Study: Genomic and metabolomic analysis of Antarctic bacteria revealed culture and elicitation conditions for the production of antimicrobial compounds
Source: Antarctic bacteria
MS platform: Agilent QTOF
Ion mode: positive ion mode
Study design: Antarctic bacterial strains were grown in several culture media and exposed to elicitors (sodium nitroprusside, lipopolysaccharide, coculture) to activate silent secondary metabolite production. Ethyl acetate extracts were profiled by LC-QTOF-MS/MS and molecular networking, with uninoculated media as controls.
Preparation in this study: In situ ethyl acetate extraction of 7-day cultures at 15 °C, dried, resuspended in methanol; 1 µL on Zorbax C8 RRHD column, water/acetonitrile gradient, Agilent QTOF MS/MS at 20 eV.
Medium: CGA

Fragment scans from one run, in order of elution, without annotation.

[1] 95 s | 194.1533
68.0416:100 91.0438:44 109.0404:37 146.0767:31 92.0438:30 117.0441:29 128.0298:29 77.0271:28 51.0160:21 53.0337:21

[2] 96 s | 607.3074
460.2275:100 140.0683:93 429.1949:92 430.1903:82 118.0899:77 330.1293:76 142.0628:68 168.0770:58 287.1339:56 188.0673:52

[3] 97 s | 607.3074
305.8872:100 137.0130:93 57.0488:92 179.0033:89 189.9656:87 460.0566:78 140.0111:73 144.0219:72 250.0489:70 167.9008:65

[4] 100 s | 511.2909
120.0310:100 72.0510:69 55.0322:12 121.0327:9 93.0287:8 73.0511:6 103.0109:6 180.0031:3 83.0107:3 161.0022:2

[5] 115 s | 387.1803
105.0518:100 79.0300:45 77.0139:44 103.0354:30 91.0317:11 106.0536:8 69.0048:4 104.0375:4 93.0469:4 78.0158:4

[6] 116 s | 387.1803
105.0514:100 77.0132:47 79.0293:38 103.0347:17 91.0317:9 106.0550:4 80.0311:3 93.0481:3 78.0165:2 50.9937:2

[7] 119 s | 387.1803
105.0584:100 77.0293:50 79.0452:30 103.0423:29 106.0610:11 91.0428:9 51.0164:4 78.0315:4 80.0475:4 88.0120:3

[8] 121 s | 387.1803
105.0590:100 79.0457:62 77.0302:51 103.0425:29 91.0452:7 106.0608:6 80.0477:5 51.0164:5 104.0472:4 78.0314:3

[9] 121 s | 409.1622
110.0457:100 55.0492:69 65.0346:66 141.0510:51 79.0463:25 81.0598:23 57.0249:15 173.0784:11 165.0511:7 234.0986:6

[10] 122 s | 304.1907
55.0121:100 77.0298:34 55.0473:29 91.0434:25 54.0279:17 53.0322:16 57.0635:13 65.0319:10 82.0636:8 81.0238:8

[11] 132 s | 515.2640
143.0465:100 121.0600:91 164.0924:56 340.2072:33 109.0666:17 93.0763:11 144.0511:4

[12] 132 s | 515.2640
124.9967:100 146.0884:94 138.0238:61 174.1219:54 190.0685:44 156.0786:40 98.9816:37 273.1439:33 185.1041:31 58.0669:27

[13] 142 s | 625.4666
55.0519:100 69.0679:61 146.0549:54 102.0913:30 71.0604:17 198.1307:16 299.1117:12 537.2429:9 181.0846:8

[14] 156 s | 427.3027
55.0538:100 130.0621:40 239.1241:39 137.0217:34 83.0484:32 147.1081:30 231.0819:28 67.0499:26 68.0463:21 81.0684:20

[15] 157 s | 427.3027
111.0423:100 141.0657:88 69.0317:86 73.0434:73 275.1485:73 81.0681:70 132.0795:59 143.0738:58 77.0392:50 124.0340:42

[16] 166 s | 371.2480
339.1855:100 340.1876:21 157.0892:19 158.0957:14 184.1128:13 341.1866:9 183.0958:8 127.0480:7 182.0930:6 325.1669:5

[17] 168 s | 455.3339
164.1105:100 218.1885:46 147.1017:44 219.1879:43 77.0382:39 94.9561:31 91.0537:28 69.0536:27 220.1891:27 120.0795:25

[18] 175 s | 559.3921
198.1263:100 514.3216:67 371.2468:58 199.1333:56 341.1950:51 214.1554:38 356.2217:38 372.2482:37 515.3163:32 528.3378:29

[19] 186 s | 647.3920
55.0516:100 91.0529:50 105.0692:48 94.0761:45 93.0666:31 57.0312:20 183.0943:11 282.2129:4

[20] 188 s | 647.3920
57.0697:100 93.0684:62 91.0494:52 105.0710:47 263.1257:31 119.0825:28 143.0776:21 117.0674:18 95.0839:17 355.2294:10

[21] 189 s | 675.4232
119.0852:100 107.0853:92 174.1267:76 69.0303:63 207.1147:58 144.0818:53 85.0267:52 189.1281:47 133.1041:44 314.1507:34

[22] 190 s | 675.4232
174.1271:100 55.0535:81 119.0827:73 107.0842:58 108.0883:50 199.1248:41 69.0313:34 85.0264:31 135.0758:30 614.0300:29

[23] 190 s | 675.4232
174.1254:100 105.0688:51 145.0863:43 135.0791:30 55.0540:30 275.1101:28 403.1825:22 93.0752:19 207.1288:18 101.0216:16
